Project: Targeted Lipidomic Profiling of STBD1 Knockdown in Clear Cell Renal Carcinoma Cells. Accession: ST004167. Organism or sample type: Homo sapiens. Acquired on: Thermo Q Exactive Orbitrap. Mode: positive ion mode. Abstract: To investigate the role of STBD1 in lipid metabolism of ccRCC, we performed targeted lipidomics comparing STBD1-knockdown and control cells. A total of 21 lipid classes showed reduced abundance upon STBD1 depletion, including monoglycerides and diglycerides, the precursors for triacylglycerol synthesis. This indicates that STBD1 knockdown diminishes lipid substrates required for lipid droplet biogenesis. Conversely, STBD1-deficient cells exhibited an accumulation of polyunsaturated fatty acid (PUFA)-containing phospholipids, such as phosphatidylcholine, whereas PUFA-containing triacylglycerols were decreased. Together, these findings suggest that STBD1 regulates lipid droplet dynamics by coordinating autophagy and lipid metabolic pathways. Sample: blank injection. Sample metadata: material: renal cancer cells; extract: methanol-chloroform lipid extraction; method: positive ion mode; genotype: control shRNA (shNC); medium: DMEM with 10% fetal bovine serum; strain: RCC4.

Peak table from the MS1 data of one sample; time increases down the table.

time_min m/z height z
16.42 535.509 3.8e4 -
16.42 488.873 2.7e4 -
16.42 328.256 2.7e4 -
16.42 281.211 2.6e4 -
16.42 736.544 2.5e4 -
16.42 275.277 2.3e4 -
16.42 512.504 2.2e4 -
16.42 497.424 2.1e4 -
16.42 502.374 2.1e4 -
16.42 264.196 2.1e4 -
16.42 225.148 1.9e4 -
16.42 721.476 1.7e4 -
16.45 369.352 2.6e5 1
16.45 815.710 2.3e5 1
16.45 697.590 1.7e5 1
16.45 563.504 8.0e4 -
16.45 537.488 4.7e4 -
16.45 628.500 3.5e4 -
16.45 400.827 3.1e4 -
16.45 540.535 2.8e4 -
16.45 219.210 2.1e4 -
16.45 478.844 1.8e4 -
16.47 893.757 3.4e5 1
16.47 983.804 2.5e5 1
16.47 774.879 1.5e5 -
16.47 806.761 4.4e4 -
16.47 994.879 4.3e4 -
16.47 811.716 3.6e4 -
16.47 968.863 3.1e4 -
16.47 257.174 3.0e4 -
16.47 685.551 2.8e4 -
16.47 856.775 2.8e4 -
16.47 432.238 2.5e4 -
16.47 385.295 2.4e4 -
16.47 615.488 2.4e4 -
16.47 288.253 2.4e4 -
16.47 380.337 2.3e4 -
16.47 672.526 2.1e4 -
16.47 251.164 2.1e4 -
16.47 432.281 2.0e4 -
16.50 914.817 1.2e5 1
16.50 1036.927 7.6e4 1
16.50 973.762 6.9e4 -
16.50 381.298 4.2e4 -
16.50 1010.910 4.0e4 1
16.50 996.895 3.4e4 1
16.50 731.714 2.5e4 -
16.50 702.537 2.4e4 -
16.50 412.853 2.3e4 -
16.50 241.222 2.2e4 -
16.53 931.773 3.8e5 1
16.53 947.748 5.4e4 1
16.53 342.869 2.2e4 -
16.53 208.891 1.8e4 -
16.56 908.808 2.2e5 1
16.56 913.762 2.0e5 1
16.56 887.746 1.0e5 -
16.56 1004.864 6.8e4 -
16.56 243.941 3.6e4 -
16.58 391.284 2.1e5 -
16.58 942.847 1.3e5 -
16.58 512.416 1.1e5 -
16.58 416.215 1.1e5 -
16.58 237.185 7.9e4 -
16.58 237.221 6.7e4 -
16.58 658.510 6.6e4 -
16.58 760.584 6.4e4 -
16.58 263.237 6.0e4 -
16.58 832.775 5.7e4 -
16.58 311.258 5.2e4 -
16.58 250.178 5.1e4 -
16.58 344.865 4.3e4 -
16.58 753.614 4.1e4 -
16.58 517.336 3.9e4 -
16.58 206.894 3.9e4 -
16.58 254.248 3.8e4 -
16.61 867.819 3.3e5 -
16.61 549.488 2.9e5 -
16.61 605.551 2.8e5 1
16.61 523.472 2.7e5 -
16.61 939.715 2.6e5 1
16.61 944.865 2.5e5 1
16.61 986.910 2.2e5 1
16.61 913.699 1.9e5 -
16.61 923.744 1.9e5 1
16.61 789.803 1.8e5 -
16.61 750.559 1.8e5 -
16.61 949.744 1.5e5 -
16.61 235.205 1.3e5 -
16.61 540.448 1.2e5 -
16.61 575.503 1.1e5 -
16.61 940.832 1.1e5 1
16.61 958.879 1.1e5 1
16.61 966.848 1.0e5 1
16.61 502.292 9.6e4 -
16.61 209.153 8.9e4 -
16.61 384.334 8.7e4 -
16.61 281.247 8.3e4 -
16.61 339.289 8.1e4 -
16.61 430.914 7.8e4 -
16.61 285.242 7.7e4 -
16.61 286.238 7.5e4 -
16.61 523.600 7.4e4 -
16.61 353.267 6.5e4 -
16.61 311.222 6.4e4 -
16.61 684.203 6.1e4 -
16.61 228.196 6.0e4 -
16.61 239.200 5.8e4 -
16.61 215.910 5.6e4 -
16.61 213.112 5.4e4 -
16.61 399.347 5.3e4 -
16.61 206.190 5.0e4 -
16.61 262.180 4.8e4 -
16.63 972.894 1.6e5 1
16.63 556.443 1.1e5 -
16.63 614.484 9.3e4 -
16.63 255.195 7.8e4 -
16.63 394.353 7.8e4 -
16.63 483.408 7.5e4 -
16.63 362.926 6.1e4 -
16.63 680.480 5.9e4 -
16.63 420.885 5.6e4 -
16.63 229.143 5.5e4 -
16.63 280.235 5.4e4 -
16.63 304.299 5.1e4 -
16.63 474.285 4.8e4 -
16.63 327.217 4.5e4 -
16.63 336.326 4.1e4 -
16.63 285.206 3.7e4 -
16.63 295.956 2.8e4 -
16.63 255.159 2.5e4 -
16.66 910.822 3.8e5 1
16.66 884.806 2.6e5 1
16.66 889.761 2.0e5 -
16.66 915.777 1.9e5 -
16.66 410.856 4.2e4 -
16.69 933.788 2.8e5 1
16.72 407.333 4.7e4 -
16.72 513.419 2.1e4 -
16.74 843.742 3.6e5 1
16.74 563.540 3.4e5 1
16.74 959.804 3.1e5 1
16.74 535.509 3.0e5 1
16.74 839.747 2.9e5 -
16.74 985.820 2.6e5 1
16.74 921.788 2.2e5 -
16.74 1006.880 2.1e5 1
16.74 565.520 1.0e5 -
16.74 589.556 6.1e4 -
16.74 412.853 2.2e4 -
16.77 561.525 2.2e5 -
16.77 520.539 1.6e5 -
16.77 865.764 1.2e5 1
16.77 929.986 9.6e4 -
16.77 241.216 8.2e4 -
16.77 516.333 8.0e4 -
16.77 943.851 7.5e4 -
16.77 557.446 2.7e4 -
16.80 944.863 3.6e5 1
16.80 233.226 2.9e5 -
16.80 860.807 2.6e5 1
16.80 219.210 2.0e5 -
16.80 250.988 1.9e5 -
16.80 936.840 1.9e5 -
16.80 215.179 1.9e5 -
16.80 217.195 1.7e5 -
16.80 452.395 1.4e5 -
16.80 502.317 1.4e5 -
16.80 300.144 1.2e5 -
16.80 468.390 1.1e5 -
16.80 295.227 1.0e5 -
16.80 395.907 9.7e4 2
16.80 694.538 9.2e4 -
16.80 392.287 8.7e4 -
16.80 341.232 8.7e4 -
16.80 302.305 8.4e4 -
16.80 428.385 7.1e4 -
16.80 488.395 6.8e4 -
16.80 718.738 6.7e4 -
16.80 277.216 6.5e4 -
16.80 327.289 6.1e4 -
16.80 298.246 6.1e4 -
16.80 265.216 6.1e4 -
16.80 215.127 5.5e4 -
16.80 242.120 4.8e4 -
16.80 408.368 4.7e4 -
16.80 310.310 4.4e4 -
16.80 228.232 4.4e4 -
16.80 596.598 4.3e4 -
16.80 497.424 4.1e4 -
16.80 385.350 4.1e4 -
16.80 258.279 4.0e4 -
16.80 251.164 3.9e4 -
16.80 363.310 3.8e4 -
16.80 256.820 3.8e4 -
16.80 265.003 3.7e4 -
16.82 294.952 3.9e5 -
16.82 438.379 1.8e5 1
16.82 886.822 1.3e5 -
16.82 752.562 1.0e5 -
16.82 267.195 8.2e4 -
16.82 941.793 7.6e4 -
16.82 239.149 7.2e4 -
16.82 891.779 7.0e4 -
16.82 471.452 6.4e4 -
16.82 279.159 6.0e4 -
16.82 265.180 5.6e4 -
16.82 969.867 5.3e4 -
16.82 344.316 5.3e4 -
16.82 318.300 4.8e4 -
16.82 372.348 4.4e4 -
16.82 270.242 4.3e4 -
16.82 281.211 4.2e4 -
16.82 245.138 4.0e4 -
16.82 512.504 3.7e4 -
16.82 1032.896 3.6e4 -
16.82 380.337 2.8e4 -
16.82 214.253 2.8e4 -
16.82 312.253 2.6e4 -
16.85 925.762 3.1e5 1
16.85 251.200 2.5e5 1
16.85 848.807 1.8e5 -
16.85 282.279 1.5e5 -
16.85 480.309 1.4e5 -
16.85 256.263 1.4e5 -
16.85 522.598 1.3e5 -
16.85 521.040 1.3e5 -
16.85 1014.942 1.1e5 -
16.85 283.263 9.4e4 -
16.85 223.169 8.7e4 -
16.85 424.363 8.5e4 -
16.85 269.247 8.4e4 -
16.85 702.540 7.6e4 -
16.85 355.284 7.0e4 -
16.85 283.190 6.9e4 -
16.85 313.237 6.4e4 -
16.85 571.462 5.9e4 -
16.85 234.221 5.0e4 -
16.85 419.315 4.8e4 -
16.85 628.499 4.8e4 -
16.85 610.184 4.8e4 -
16.85 615.488 4.4e4 -
16.85 225.185 4.1e4 -
16.85 262.253 3.8e4 -
16.85 358.368 3.8e4 -
16.85 253.180 3.5e4 -
16.88 946.878 3.8e5 1
16.88 934.881 3.5e5 1
16.88 974.911 3.3e5 1
16.88 383.331 3.0e5 -
16.88 313.274 2.6e5 1
16.88 482.406 2.2e5 -
16.88 909.864 2.1e5 -
16.88 327.253 1.8e5 -
16.88 822.791 1.3e5 1
16.88 600.468 1.2e5 -
16.88 241.179 9.5e4 -
16.88 488.301 8.8e4 -
16.88 766.582 8.8e4 -
16.88 554.587 7.4e4 -
16.88 314.269 7.2e4 -
16.88 270.214 6.9e4 -
16.88 356.353 6.8e4 -
16.88 666.507 6.3e4 -
16.88 293.211 6.2e4 -
16.88 342.308 6.1e4 -
16.88 283.175 5.8e4 -
16.88 271.190 5.7e4 -
16.88 503.320 5.6e4 -
16.88 275.277 5.4e4 -
16.88 284.295 5.4e4 -
16.88 536.577 4.7e4 -
16.90 943.808 1.2e5 -
16.90 887.826 1.0e5 -
16.90 961.818 1.0e5 -
16.90 527.435 6.3e4 -
16.90 377.326 4.9e4 -
16.90 272.258 3.5e4 -
16.90 233.190 2.8e4 -
16.93 917.793 1.7e5 -
16.93 892.785 3.6e4 -
16.93 965.872 3.4e4 -
16.93 541.451 2.7e4 -
16.96 982.879 2.9e5 1
16.96 1008.896 2.5e5 1
16.96 987.836 7.6e4 1
16.96 1013.851 5.6e4 -
16.96 485.468 4.6e4 -
16.98 923.804 2.8e5 1
16.98 888.838 2.7e5 1
16.98 871.773 2.7e5 1
16.98 920.901 1.9e5 1
16.98 878.854 1.6e5 -
16.98 846.800 1.2e5 -
16.98 893.793 1.1e5 1
16.98 1034.911 7.7e4 1
16.98 949.820 6.4e4 -
16.98 591.536 6.2e4 -
16.98 970.878 5.9e4 -
16.98 565.519 4.4e4 -
16.98 665.461 4.0e4 -
16.98 211.133 2.7e4 -
16.98 685.436 2.3e4 -
16.98 371.243 2.0e4 -
16.98 383.279 1.7e4 -
17.01 591.572 2.5e5 1
17.01 523.472 6.9e4 -
17.01 549.488 4.0e4 -
17.01 239.164 3.8e4 -
17.01 575.503 3.1e4 -
17.01 731.715 2.8e4 -
17.01 926.855 2.3e4 -
17.01 300.253 1.9e4 -
17.04 341.269 2.5e4 -
17.07 914.852 1.2e5 1
17.07 919.806 4.7e4 -
17.07 453.398 2.8e4 -
17.07 546.401 1.8e4 -
17.07 268.227 1.8e4 -
17.09 990.942 3.9e5 1
17.09 963.836 3.5e5 1
17.09 948.895 3.5e5 1
17.09 976.926 3.4e5 1
17.09 984.896 3.3e5 1
17.09 633.582 1.8e5 -
17.09 962.911 1.8e5 1
17.09 876.839 1.7e5 1
17.09 1016.957 1.5e5 1
17.09 945.825 1.3e5 1
17.09 1002.943 1.2e5 1
17.09 974.909 1.1e5 -
17.09 384.347 1.1e5 1
17.09 953.790 1.0e5 -
17.09 255.232 1.0e5 -
17.09 1042.975 7.6e4 -
17.09 631.566 6.6e4 -
17.09 227.200 5.8e4 -
17.09 280.235 4.2e4 -
17.09 246.243 3.7e4 -
17.09 229.107 3.4e4 -
17.09 685.551 3.4e4 -
17.09 309.206 3.0e4 -
17.09 421.352 2.9e4 -
17.09 223.206 2.8e4 -
17.09 262.237 2.6e4 -
17.09 365.106 2.6e4 -
17.09 688.521 2.6e4 -
17.09 355.248 2.3e4 -
17.09 225.148 2.2e4 -
17.09 236.164 2.2e4 -
17.09 234.185 2.1e4 -
17.09 425.366 2.1e4 -
17.09 242.248 2.1e4 -
17.09 210.185 1.9e4 -
17.12 922.879 3.9e5 -
17.12 850.823 3.6e5 1
17.12 940.870 3.5e5 1
17.12 551.540 2.9e5 -
17.12 901.761 2.5e5 -
17.12 577.555 2.2e5 1
17.12 936.894 2.1e5 -
17.12 855.778 2.1e5 1
17.12 966.884 1.5e5 1
17.12 824.807 1.5e5 -
17.12 825.810 1.3e5 -
17.12 1010.910 1.2e5 1
17.12 989.850 7.3e4 1
17.12 265.252 5.1e4 -
17.12 299.222 4.1e4 -
17.12 252.232 3.9e4 -
17.12 327.289 3.6e4 -
17.12 243.123 3.1e4 -
17.12 267.232 2.9e4 -
17.12 258.243 2.8e4 -
17.12 327.201 2.6e4 -
17.12 298.274 2.5e4 -
17.12 211.169 2.5e4 -
17.12 220.934 2.4e4 -
17.12 330.264 2.3e4 -
17.12 327.217 2.3e4 -
17.12 699.495 2.1e4 -
17.12 207.138 2.0e4 -
17.15 859.932 9.0e4 -
17.15 760.584 3.3e4 -
17.15 257.175 2.6e4 -
17.15 291.272 2.1e4 -
17.18 946.880 3.4e5 1
17.18 972.896 1.5e5 1
17.18 1036.927 7.5e4 1
17.20 563.540 3.8e5 1
17.20 895.809 3.3e5 1
17.20 894.848 3.1e5 -
17.20 617.587 1.4e5 1
17.20 925.819 1.3e5 -
17.20 270.316 1.9e4 -
17.20 257.138 1.7e4 -
17.23 577.519 3.6e5 1
17.23 948.932 3.0e5 -
17.23 494.025 2.2e5 2
17.23 552.507 1.4e5 -
